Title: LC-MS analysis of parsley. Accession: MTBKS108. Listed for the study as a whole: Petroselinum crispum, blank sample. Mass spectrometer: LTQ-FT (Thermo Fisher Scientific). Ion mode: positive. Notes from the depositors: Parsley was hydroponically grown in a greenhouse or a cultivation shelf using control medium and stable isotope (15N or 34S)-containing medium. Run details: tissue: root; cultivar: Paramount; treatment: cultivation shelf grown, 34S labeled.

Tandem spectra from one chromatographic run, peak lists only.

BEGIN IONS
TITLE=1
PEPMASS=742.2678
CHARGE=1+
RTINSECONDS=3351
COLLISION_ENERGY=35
343.220 30
432.373 3
433.399 6
443.222 1
510.294 5
538.205 2
562.464 1
572.301 3
577.400 3
595.252 65
612.646 10
613.332 100
649.391 2
666.471 1
667.412 13
706.476 3
723.587 4
724.333 29
END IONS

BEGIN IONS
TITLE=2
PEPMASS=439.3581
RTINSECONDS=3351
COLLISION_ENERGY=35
191.089 100
201.205 10
203.203 29
217.108 15
245.241 6
247.118 8
249.093 12
301.670 15
310.163 13
323.045 11
365.098 30
365.719 64
366.326 13
375.277 10
393.378 24
401.864 8
421.380 18
430.188 68
END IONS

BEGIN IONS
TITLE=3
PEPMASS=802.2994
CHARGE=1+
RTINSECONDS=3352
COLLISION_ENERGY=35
565.330 21
581.280 16
582.276 45
599.273 16
600.379 9
640.322 22
655.492 27
656.478 95
657.323 99
673.349 10
674.313 54
675.321 72
711.390 10
728.323 14
729.360 13
767.371 11
785.302 100
786.347 78
END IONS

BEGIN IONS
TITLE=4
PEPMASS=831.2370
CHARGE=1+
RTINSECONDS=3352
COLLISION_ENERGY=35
271.095 100
313.207 2
367.318 2
433.194 9
475.208 3
519.146 95
543.201 2
547.149 4
561.186 2
565.227 6
583.265 9
645.496 2
744.965 4
756.159 2
777.370 3
795.482 4
812.250 6
813.256 21
END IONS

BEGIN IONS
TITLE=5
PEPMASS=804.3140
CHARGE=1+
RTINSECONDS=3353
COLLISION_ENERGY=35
537.332 8
565.253 21
581.491 15
582.295 45
599.210 8
600.347 10
639.383 8
640.392 19
655.310 8
656.471 68
657.416 100
674.292 37
675.408 72
711.340 9
729.287 12
768.311 9
785.309 63
786.416 59
END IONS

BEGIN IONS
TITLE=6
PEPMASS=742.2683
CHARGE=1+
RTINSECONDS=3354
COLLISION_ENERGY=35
343.257 36
425.120 1
432.413 3
433.301 9
510.172 6
520.287 1
562.327 2
572.239 3
577.411 2
595.264 77
612.794 26
613.408 100
649.281 1
667.352 21
682.208 2
706.313 6
723.307 5
724.300 43
END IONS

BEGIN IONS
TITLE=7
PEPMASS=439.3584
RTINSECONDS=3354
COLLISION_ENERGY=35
144.964 5
191.169 93
201.121 10
203.135 32
217.216 15
231.231 5
245.263 8
247.160 7
249.204 13
310.181 28
311.159 6
323.116 14
365.277 82
365.977 100
375.281 11
392.819 11
421.323 29
430.240 100
END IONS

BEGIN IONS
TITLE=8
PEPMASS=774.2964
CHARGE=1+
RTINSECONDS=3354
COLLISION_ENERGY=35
447.215 5
465.173 5
484.285 3
527.418 3
591.160 4
595.360 5
609.177 10
613.423 3
626.232 2
627.356 23
645.188 25
699.349 8
720.409 7
724.342 12
738.290 26
742.292 26
755.635 11
756.314 100
END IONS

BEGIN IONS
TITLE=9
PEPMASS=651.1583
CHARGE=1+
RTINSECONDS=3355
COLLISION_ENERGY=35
271.072 100
272.100 38
359.361 1
403.248 2
433.208 6
434.211 2
475.259 4
476.370 1
505.366 5
519.197 59
520.206 43
565.266 5
566.090 4
633.322 1
634.378 10
END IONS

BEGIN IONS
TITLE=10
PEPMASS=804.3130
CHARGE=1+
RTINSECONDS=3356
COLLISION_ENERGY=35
537.452 7
554.442 7
565.355 20
581.466 8
582.294 42
600.376 6
640.402 18
656.343 26
657.317 100
674.484 20
675.395 62
711.335 10
728.284 5
729.426 7
767.480 5
768.436 6
785.402 30
786.359 44
END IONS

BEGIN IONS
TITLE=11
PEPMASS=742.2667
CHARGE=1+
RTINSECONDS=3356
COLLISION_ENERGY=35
343.200 25
415.281 1
432.436 4
433.377 6
467.322 2
510.279 6
562.290 2
572.180 2
577.269 4
595.257 72
596.067 2
613.315 100
649.287 2
666.721 3
667.347 14
706.389 5
723.760 15
724.450 41
END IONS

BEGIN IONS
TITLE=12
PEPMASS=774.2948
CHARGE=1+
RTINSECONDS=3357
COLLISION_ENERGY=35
447.210 4
465.252 4
577.438 4
591.295 3
595.257 5
608.596 3
609.377 11
626.737 11
627.357 20
644.788 6
645.477 15
699.270 7
720.345 7
724.284 10
738.210 24
742.168 20
755.414 10
756.364 100
END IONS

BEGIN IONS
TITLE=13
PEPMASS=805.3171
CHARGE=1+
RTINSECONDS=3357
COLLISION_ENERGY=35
537.419 5
554.239 5
565.310 17
566.370 5
582.216 40
583.311 11
600.262 5
640.284 20
641.318 6
657.284 100
658.331 27
675.312 63
676.359 16
711.298 10
729.258 9
768.356 6
786.313 43
787.366 14
END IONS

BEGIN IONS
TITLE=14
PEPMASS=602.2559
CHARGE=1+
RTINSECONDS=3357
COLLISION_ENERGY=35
247.135 24
309.287 4
310.218 5
315.227 7
327.214 24
345.207 14
370.178 8
437.331 49
444.234 7
454.659 11
455.312 45
456.242 12
473.206 83
474.279 28
509.450 5
527.333 23
566.323 17
584.141 100
END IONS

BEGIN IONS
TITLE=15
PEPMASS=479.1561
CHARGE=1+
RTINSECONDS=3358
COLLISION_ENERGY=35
174.981 10
231.083 100
423.109 2
460.697 2
461.457 1
END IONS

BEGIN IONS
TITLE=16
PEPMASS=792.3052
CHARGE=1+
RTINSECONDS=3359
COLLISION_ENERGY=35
542.198 2
560.393 1
591.315 2
609.472 2
613.424 2
627.358 26
644.272 2
645.384 38
663.356 8
717.532 1
720.442 1
724.391 6
738.395 3
742.387 21
756.298 54
760.219 3
773.683 19
774.412 100
END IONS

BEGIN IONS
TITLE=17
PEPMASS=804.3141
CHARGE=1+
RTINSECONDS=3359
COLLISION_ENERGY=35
537.266 5
554.204 5
565.169 19
566.360 5
582.269 41
583.254 10
600.344 5
640.298 18
641.372 5
657.304 100
658.337 26
675.325 69
676.414 16
711.298 9
729.302 9
768.329 5
786.370 45
787.466 13
END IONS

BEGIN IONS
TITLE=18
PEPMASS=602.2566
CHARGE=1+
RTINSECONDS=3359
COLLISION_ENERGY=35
247.034 17
293.321 5
315.066 11
327.125 27
345.245 16
370.231 10
419.152 4
437.316 50
444.182 9
455.235 61
456.284 11
473.230 100
474.249 21
509.327 7
527.354 27
566.275 17
583.742 16
584.358 87
END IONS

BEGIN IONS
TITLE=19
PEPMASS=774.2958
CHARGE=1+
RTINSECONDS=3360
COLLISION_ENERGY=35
447.339 3
465.172 5
527.346 3
541.801 2
591.158 5
595.058 3
609.278 9
627.365 18
645.407 21
681.455 2
699.261 7
719.507 2
720.313 7
724.344 7
737.206 2
738.367 21
742.327 23
756.203 100
END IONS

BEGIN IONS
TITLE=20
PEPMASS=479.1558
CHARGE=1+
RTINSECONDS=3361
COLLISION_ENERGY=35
175.024 9
231.072 100
423.176 1
461.138 2
END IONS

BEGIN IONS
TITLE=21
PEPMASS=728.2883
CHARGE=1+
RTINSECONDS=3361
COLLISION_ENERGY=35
369.340 4
401.202 6
437.261 2
455.310 1
478.360 3
498.329 2
548.417 8
563.540 2
564.379 3
581.367 58
598.346 1
599.314 12
635.394 6
653.325 3
692.351 2
710.236 100
END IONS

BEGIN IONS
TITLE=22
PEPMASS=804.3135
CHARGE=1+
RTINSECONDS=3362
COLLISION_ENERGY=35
537.430 6
554.374 5
565.302 15
582.239 36
583.363 10
600.291 5
640.230 18
641.397 4
657.287 100
658.371 27
675.309 77
676.426 19
711.268 8
729.346 6
768.366 5
769.354 4
786.307 46
787.421 16
END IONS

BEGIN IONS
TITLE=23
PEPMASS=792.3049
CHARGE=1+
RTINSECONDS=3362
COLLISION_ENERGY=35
560.177 2
591.427 3
609.412 3
613.326 3
627.297 22
645.306 45
662.722 2
663.419 10
699.365 2
717.420 2
720.428 2
724.335 9
738.290 6
742.362 36
756.433 49
760.416 5
773.789 23
774.413 100
END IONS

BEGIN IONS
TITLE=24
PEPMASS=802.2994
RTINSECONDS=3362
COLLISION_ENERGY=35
511.286 4
535.256 3
552.343 4
563.314 13
580.227 33
598.269 9
637.552 5
638.410 11
654.371 7
655.352 100
672.556 16
673.452 69
709.458 9
726.512 5
727.431 9
766.346 9
783.550 15
784.435 61
END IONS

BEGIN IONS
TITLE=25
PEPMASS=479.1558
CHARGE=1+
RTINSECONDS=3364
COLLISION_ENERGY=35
175.032 10
231.042 100
423.175 2
461.142 2
END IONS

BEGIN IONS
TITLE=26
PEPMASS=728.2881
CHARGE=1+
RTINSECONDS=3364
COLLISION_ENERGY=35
369.275 5
401.324 5
435.426 2
437.323 3
455.306 3
478.318 5
498.381 4
541.284 1
548.380 8
564.220 5
580.423 4
581.404 70
599.259 16
635.467 6
653.188 5
692.398 2
709.579 10
710.342 100
END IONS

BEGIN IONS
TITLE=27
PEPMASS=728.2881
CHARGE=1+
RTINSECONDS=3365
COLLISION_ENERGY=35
369.321 3
401.331 4
478.237 3
498.320 4
548.384 7
549.458 2
563.390 1
564.325 5
581.339 55
582.359 13
599.302 12
600.390 2
635.388 6
636.423 1
653.358 3
692.308 2
710.326 100
711.388 23
END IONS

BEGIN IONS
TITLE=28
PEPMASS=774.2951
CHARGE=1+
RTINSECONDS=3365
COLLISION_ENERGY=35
448.192 2
593.417 4
610.408 3
611.370 2
628.473 5
629.327 14
646.244 5
647.247 4
683.527 2
700.392 2
721.178 4
722.338 7
725.317 2
739.170 9
740.227 10
743.322 5
757.426 36
758.324 100
END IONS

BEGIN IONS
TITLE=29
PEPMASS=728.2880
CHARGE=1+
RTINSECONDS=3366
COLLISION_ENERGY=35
369.358 3
401.299 5
419.448 1
437.466 1
455.480 2
478.258 3
498.367 3
530.335 1
548.341 7
563.285 1
564.301 3
581.322 62
599.346 13
635.289 7
653.433 4
668.467 2
692.443 2
710.302 100
END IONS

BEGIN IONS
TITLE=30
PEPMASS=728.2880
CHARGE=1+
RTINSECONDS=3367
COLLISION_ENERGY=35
369.374 2
401.377 5
437.425 2
478.346 3
498.351 3
548.412 7
549.387 2
563.452 1
564.337 4
581.359 55
582.456 11
599.296 13
600.395 2
635.378 6
653.454 3
692.340 1
710.301 100
711.409 20
END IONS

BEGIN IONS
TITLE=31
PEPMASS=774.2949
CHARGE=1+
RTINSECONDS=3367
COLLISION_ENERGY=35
593.285 5
610.463 4
611.312 3
628.261 4
629.369 17
646.305 4
647.358 4
683.485 2
700.522 2
701.449 2
721.500 5
722.359 7
725.404 2
739.227 15
740.304 10
743.368 3
757.435 42
758.306 100
END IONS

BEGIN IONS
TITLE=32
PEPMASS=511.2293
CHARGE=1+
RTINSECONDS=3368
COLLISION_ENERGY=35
334.221 2
335.382 1
342.341 2
351.355 4
352.381 1
364.161 2
370.370 4
388.303 100
389.382 3
402.471 1
406.389 2
420.315 2
424.335 4
449.493 1
450.421 5
465.322 2
493.261 18
494.259 4
END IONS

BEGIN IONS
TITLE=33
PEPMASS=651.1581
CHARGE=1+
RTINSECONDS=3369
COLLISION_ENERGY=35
271.099 100
313.281 1
403.168 2
433.165 4
475.213 4
519.219 65
565.192 5
632.273 2
633.260 2
END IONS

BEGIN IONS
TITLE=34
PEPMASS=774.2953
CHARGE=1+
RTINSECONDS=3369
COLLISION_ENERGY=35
592.260 2
593.375 4
610.234 3
611.330 2
628.448 5
629.316 16
645.446 2
646.293 5
647.222 3
700.357 2
721.229 6
722.310 10
725.200 2
739.231 19
740.368 10
743.273 4
757.423 47
758.288 100
END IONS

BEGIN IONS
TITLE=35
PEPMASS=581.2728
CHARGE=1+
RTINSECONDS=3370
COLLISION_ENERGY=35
409.274 2
417.304 2
427.271 5
433.355 3
434.506 2
435.401 16
452.380 7
463.292 2
475.418 2
535.640 4
536.358 30
537.362 2
545.472 2
546.444 4
562.450 3
563.599 25
564.358 100
565.354 4
END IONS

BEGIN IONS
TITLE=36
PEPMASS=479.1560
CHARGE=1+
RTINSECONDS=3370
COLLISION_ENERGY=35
174.998 11
176.025 3
231.063 100
232.097 41
461.046 4
462.225 3
END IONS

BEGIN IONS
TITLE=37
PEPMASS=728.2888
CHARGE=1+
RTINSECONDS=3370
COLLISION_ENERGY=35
369.361 3
401.254 4
437.265 2
478.351 4
498.375 3
548.440 8
549.422 3
563.595 2
564.309 4
581.314 55
582.429 13
599.347 14
600.318 3
635.363 7
653.323 4
692.341 2
710.290 100
711.404 26
END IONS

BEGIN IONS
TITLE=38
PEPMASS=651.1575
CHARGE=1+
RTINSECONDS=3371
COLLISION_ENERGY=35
271.060 100
313.232 1
315.228 3
403.220 3
433.203 6
475.214 4
501.316 2
519.124 71
565.204 6
632.358 2
633.261 2
END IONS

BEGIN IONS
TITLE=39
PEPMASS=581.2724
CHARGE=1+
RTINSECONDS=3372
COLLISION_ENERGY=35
409.285 2
417.398 2
427.355 6
433.387 3
435.311 19
452.307 8
463.300 2
475.386 2
517.511 2
535.586 4
536.389 28
537.379 2
545.328 2
546.507 4
562.346 3
563.612 20
564.361 100
565.359 5
END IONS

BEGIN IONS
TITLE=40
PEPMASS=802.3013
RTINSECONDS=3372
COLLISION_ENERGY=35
343.219 8
379.257 3
493.427 5
511.358 6
552.258 5
563.326 3
580.174 18
598.336 4
637.377 10
638.369 10
655.279 100
672.494 8
673.431 37
709.337 4
727.381 5
766.350 13
783.385 9
784.418 55
END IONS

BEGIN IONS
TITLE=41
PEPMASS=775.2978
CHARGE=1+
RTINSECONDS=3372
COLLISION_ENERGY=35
310.121 4
447.205 5
591.235 8
609.262 14
627.290 14
628.398 5
645.271 17
646.306 7
696.283 4
699.368 6
720.262 23
721.322 6
724.286 6
738.252 70
739.347 20
742.286 7
756.245 100
757.334 25
END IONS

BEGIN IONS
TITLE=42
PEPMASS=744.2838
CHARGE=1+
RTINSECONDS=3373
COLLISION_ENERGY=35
417.383 2
433.216 3
434.332 3
451.300 3
469.250 4
512.346 4
578.334 6
579.367 29
596.236 10
597.281 34
614.186 22
615.267 75
668.331 3
669.417 13
707.817 16
708.468 39
725.428 36
726.297 100
END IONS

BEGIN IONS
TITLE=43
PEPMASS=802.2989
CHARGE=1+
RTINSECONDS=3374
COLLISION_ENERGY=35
274.100 4
277.289 5
343.233 11
472.388 4
493.271 9
511.248 10
552.377 3
580.376 11
637.420 15
638.330 12
654.558 14
655.332 100
672.261 5
673.278 31
727.400 4
766.354 19
783.524 12
784.330 60
END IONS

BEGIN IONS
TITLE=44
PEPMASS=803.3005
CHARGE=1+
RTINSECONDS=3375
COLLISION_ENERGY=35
274.200 4
277.222 6
343.193 10
472.356 4
493.306 8
511.398 8
580.282 11
637.395 12
638.389 14
655.384 100
656.380 15
673.259 31
674.320 4
727.279 5
766.375 15
767.363 3
784.318 69
785.345 11
END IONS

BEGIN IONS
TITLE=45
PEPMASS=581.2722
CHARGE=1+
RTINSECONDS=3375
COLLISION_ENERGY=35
409.294 3
417.300 2
427.277 6
433.453 3
435.392 16
452.445 6
463.352 2
475.399 2
518.497 2
535.511 5
536.393 26
537.338 3
545.385 2
546.339 3
562.474 4
563.434 15
564.363 100
565.311 4
END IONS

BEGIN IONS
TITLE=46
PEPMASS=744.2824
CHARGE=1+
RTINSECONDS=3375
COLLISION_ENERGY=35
434.235 3
435.339 3
469.280 4
494.326 3
512.211 3
579.329 29
596.388 8
597.418 30
614.237 17
615.297 50
633.308 4
651.276 6
668.434 3
669.423 9
707.771 15
708.476 46
725.410 26
726.279 100
END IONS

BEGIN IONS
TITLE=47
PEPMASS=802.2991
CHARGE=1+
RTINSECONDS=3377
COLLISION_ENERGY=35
274.222 4
277.209 6
343.190 11
379.208 3
472.250 4
493.298 9
511.312 10
580.294 9
637.393 14
638.432 13
655.313 100
656.432 11
673.264 26
674.326 3
727.300 5
766.382 17
784.262 68
785.296 9
END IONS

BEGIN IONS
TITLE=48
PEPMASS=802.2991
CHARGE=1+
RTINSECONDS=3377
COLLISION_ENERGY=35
343.162 8
494.305 7
512.335 7
565.334 8
581.344 6
582.303 33
638.389 13
639.325 13
640.317 14
655.354 21
656.400 78
657.312 100
674.395 29
675.350 74
767.363 13
768.346 11
785.252 66
786.378 75
END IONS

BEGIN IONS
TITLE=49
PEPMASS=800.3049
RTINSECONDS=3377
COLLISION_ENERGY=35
274.100 4
343.273 10
472.276 3
491.365 9
509.291 8
578.244 9
596.374 3
635.341 15
636.417 11
653.318 100
670.651 3
671.298 25
724.216 11
725.359 9
763.756 3
764.382 20
781.820 17
782.467 49
END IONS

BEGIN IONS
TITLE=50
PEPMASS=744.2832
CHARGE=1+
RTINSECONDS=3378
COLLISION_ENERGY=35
399.193 3
433.507 3
494.291 3
512.380 3
578.622 4
579.428 29
596.246 7
597.295 31
613.540 3
614.542 13
615.403 27
633.325 4
651.388 5
669.457 8
707.660 8
708.402 51
725.500 30
726.294 100
END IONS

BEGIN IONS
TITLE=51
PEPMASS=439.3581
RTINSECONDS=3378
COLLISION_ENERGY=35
135.079 5
189.038 5
191.117 100
201.165 7
203.180 31
205.134 5
217.223 15
247.153 5
249.186 17
301.018 4
301.792 5
310.025 6
323.011 4
365.028 12
365.667 39
366.326 6
421.354 12
430.254 21
END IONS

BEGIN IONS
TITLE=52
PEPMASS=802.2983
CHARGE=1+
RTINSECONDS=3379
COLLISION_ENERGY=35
274.220 4
277.284 5
343.231 11
379.208 3
472.302 4
493.306 9
508.377 3
511.410 7
580.305 8
637.408 15
638.381 13
655.356 100
656.346 12
673.278 26
727.281 5
766.375 17
784.291 66
785.388 8
END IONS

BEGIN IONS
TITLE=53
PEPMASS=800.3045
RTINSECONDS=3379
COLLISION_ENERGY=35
275.214 4
277.181 4
343.178 11
472.194 5
491.200 10
509.326 9
578.276 8
635.334 15
636.382 12
652.784 13
653.469 100
671.382 27
707.359 4
724.300 10
725.304 7
764.302 19
781.844 17
782.470 57
END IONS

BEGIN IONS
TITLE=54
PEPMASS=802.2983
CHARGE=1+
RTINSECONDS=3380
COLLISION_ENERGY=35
343.213 8
512.277 8
581.481 8
582.368 21
637.777 9
638.428 12
639.376 18
640.379 11
655.341 24
656.370 100
657.317 88
673.580 9
674.335 23
675.376 52
767.292 18
768.333 17
785.296 71
786.404 72
END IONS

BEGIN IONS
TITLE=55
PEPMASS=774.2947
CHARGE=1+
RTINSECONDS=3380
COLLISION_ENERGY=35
271.126 2
310.172 3
447.295 3
591.341 9
595.295 2
604.396 2
609.225 13
627.225 18
645.246 20
681.248 3
688.267 3
696.209 3
699.262 10
720.327 23
724.337 4
738.196 71
742.211 9
756.190 100
END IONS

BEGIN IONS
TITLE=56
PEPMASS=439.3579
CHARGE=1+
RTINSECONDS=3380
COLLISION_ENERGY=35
189.202 6
191.158 100
201.202 8
203.176 30
205.181 6
217.132 14
231.221 6
245.260 5
247.202 5
249.183 13
301.366 5
323.049 4
366.294 5
374.069 7
374.691 14
393.434 22
421.426 11
430.123 11
END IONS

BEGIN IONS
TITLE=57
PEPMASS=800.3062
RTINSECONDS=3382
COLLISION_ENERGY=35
274.184 4
275.281 3
277.237 2
343.248 11
472.331 3
491.373 9
509.402 7
578.265 7
635.365 14
636.424 10
653.314 100
670.665 2
671.337 21
707.364 3
724.243 4
725.302 6
764.330 15
782.254 64
END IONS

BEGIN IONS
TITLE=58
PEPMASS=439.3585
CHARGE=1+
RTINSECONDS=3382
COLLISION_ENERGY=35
189.153 4
191.110 100
201.207 7
203.086 29
205.183 5
217.209 12
231.281 5
245.256 6
247.098 5
249.188 13
261.084 3
365.070 5
365.682 16
374.014 6
374.719 11
393.416 24
421.393 8
430.040 5
END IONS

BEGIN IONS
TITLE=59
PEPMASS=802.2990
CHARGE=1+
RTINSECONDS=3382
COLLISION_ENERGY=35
343.203 10
494.307 9
512.306 8
581.350 9
582.290 12
638.460 16
639.413 15
655.490 31
656.392 100
657.371 55
673.489 7
674.315 26
675.333 24
728.202 7
767.404 18
768.359 11
785.324 87
786.307 49
END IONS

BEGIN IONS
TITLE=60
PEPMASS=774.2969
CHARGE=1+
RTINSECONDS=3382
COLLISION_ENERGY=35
271.137 6
310.121 3
433.202 3
447.251 4
591.190 10
609.390 14
626.771 3
627.405 15
645.299 15
696.178 3
699.317 8
720.218 26
724.442 4
737.673 12
738.357 54
741.760 2
742.382 9
756.207 100
END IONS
